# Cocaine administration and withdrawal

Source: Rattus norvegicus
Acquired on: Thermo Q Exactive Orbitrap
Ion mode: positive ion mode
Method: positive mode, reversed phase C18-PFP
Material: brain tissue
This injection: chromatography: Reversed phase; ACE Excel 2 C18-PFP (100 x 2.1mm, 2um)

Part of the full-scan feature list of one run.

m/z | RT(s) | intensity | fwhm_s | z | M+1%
743.8 | 131 | 4.0e4 | 2 | - | -
599.5 | 131 | 3.0e4 | 2 | 1 | 46
743.3 | 131 | 4.5e4 | 3 | - | -
824.0 | 131 | 4.2e4 | 2 | - | -
397.9 | 131 | 4.6e4 | 2 | - | -
820.3 | 131 | 3.8e4 | 2 | - | -
265.9 | 131 | 3.6e4 | 2 | - | -
840.7 | 131 | 2.7e4 | 2 | - | -
223.1 | 132 | 1.2e5 | 2 | - | -
431.0 | 132 | 1.0e5 | 2 | 1 | 32
707.0 | 132 | 9.4e4 | 2 | - | -
818.7 | 132 | 7.6e4 | 1 | - | -
264.8 | 132 | 5.8e4 | 3 | - | -
372.6 | 132 | 5.8e4 | 4 | - | -
339.0 | 132 | 3.9e4 | 3 | - | -
443.1 | 132 | 2.9e4 | 2 | 1 | 48
281.2 | 132 | 8.0e4 | 2 | - | -
354.3 | 132 | 5.0e4 | 3 | - | -
707.7 | 132 | 4.9e4 | 2 | - | -
99.1 | 132 | 4.0e4 | 10 | - | -
869.6 | 132 | 3.5e4 | 2 | - | -
318.0 | 132 | 3.5e4 | 3 | - | -
320.1 | 132 | 3.4e4 | 3 | - | -
484.3 | 132 | 3.0e4 | 5 | - | -
349.0 | 132 | 2.8e4 | 5 | - | -
335.7 | 132 | 2.6e4 | 3 | - | -
134.2 | 133 | 7.5e4 | 3 | - | -
298.1 | 133 | 3.7e4 | 2 | - | -
239.2 | 133 | 4.6e4 | 3 | - | -
261.2 | 133 | 4.1e4 | 2 | - | -
456.5 | 134 | 6.3e4 | 2 | - | -
164.1 | 134 | 5.2e4 | 3 | - | -
147.1 | 134 | 5.0e4 | 7 | - | -
522.3 | 134 | 2.9e4 | 2 | - | -
457.4 | 134 | 3.6e4 | 3 | 1 | 42
646.1 | 134 | 8.2e4 | 2 | - | -
295.0 | 135 | 6.5e4 | 2 | 1 | 16
442.0 | 135 | 3.1e4 | 2 | - | -
435.0 | 135 | 2.6e4 | 2 | 1 | 46
467.2 | 135 | 4.0e4 | 1 | - | -
579.7 | 135 | 3.2e4 | 2 | - | -
482.5 | 135 | 2.9e4 | 3 | - | -
494.7 | 135 | 2.8e4 | 2 | - | -
442.5 | 135 | 4.8e4 | 2 | - | -
551.8 | 135 | 2.8e4 | 2 | - | -
301.3 | 136 | 8.9e4 | 3 | 1 | 27
368.0 | 136 | 1.2e5 | 3 | - | -
229.2 | 136 | 3.9e4 | 5 | - | -
481.8 | 137 | 3.9e4 | 2 | - | -
324.1 | 137 | 3.2e4 | 3 | - | -
612.0 | 137 | 6.1e4 | 2 | - | -
764.5 | 137 | 5.3e4 | 2 | - | -
201.0 | 137 | 3.1e4 | 18 | - | -
361.6 | 137 | 2.8e4 | 2 | - | -
448.3 | 137 | 2.7e4 | 3 | 1 | 30
212.9 | 138 | 3.6e4 | 13 | - | -
139.2 | 138 | 4.6e4 | 29 | - | -
253.3 | 138 | 3.3e4 | 6 | - | -
556.6 | 138 | 2.7e4 | 3 | - | -
252.3 | 138 | 2.6e4 | 2 | - | -
300.3 | 138 | 8.6e4 | 2 | - | -
222.1 | 139 | 4.6e4 | 3 | - | -
460.1 | 139 | 3.7e4 | 2 | 1 | 43
221.1 | 139 | 2.8e4 | 11 | - | -
507.9 | 139 | 1.0e5 | 2 | 1 | 16
507.3 | 139 | 3.5e4 | 3 | - | -
356.0 | 139 | 3.3e4 | 2 | - | -
761.1 | 139 | 2.9e4 | 2 | - | -
306.2 | 140 | 7.3e4 | 3 | 1 | 24
243.0 | 140 | 3.3e4 | 2 | - | -
476.5 | 140 | 2.7e4 | 3 | - | -
194.1 | 140 | 7.7e4 | 3 | - | -
225.2 | 140 | 4.2e4 | 3 | - | -
573.9 | 140 | 3.7e4 | 3 | 1 | 37
593.5 | 140 | 3.3e4 | 2 | - | -
445.0 | 140 | 3.0e4 | 3 | - | -
80.3 | 140 | 2.7e4 | 19 | - | -
295.1 | 141 | 5.7e4 | 3 | - | -
176.1 | 141 | 4.8e4 | 3 | - | -
159.1 | 141 | 4.2e4 | 3 | - | -
574.3 | 141 | 3.9e4 | 4 | - | -
95.1 | 141 | 3.8e4 | 5 | - | -
577.9 | 141 | 3.5e4 | 3 | - | -
172.1 | 141 | 5.2e4 | 6 | - | -
137.2 | 141 | 3.8e4 | 3 | - | -
136.2 | 141 | 2.6e4 | 19 | - | -
174.1 | 141 | 3.1e4 | 18 | - | -
441.0 | 142 | 9.5e4 | 3 | 1 | 23
144.2 | 142 | 4.0e4 | 6 | - | -
553.0 | 142 | 2.8e4 | 3 | - | -
231.2 | 142 | 2.7e4 | 2 | - | -
813.4 | 142 | 6.2e4 | 3 | - | -
87.2 | 142 | 6.0e4 | 19 | - | -
610.3 | 142 | 4.5e4 | 5 | - | -
292.3 | 142 | 3.8e4 | 3 | - | -
697.6 | 142 | 3.0e4 | 2 | - | -
976.0 | 143 | 5.1e4 | 2 | - | -
812.2 | 143 | 3.3e4 | 2 | - | -
234.0 | 143 | 2.7e4 | 21 | - | -
686.3 | 144 | 4.8e4 | 3 | - | -
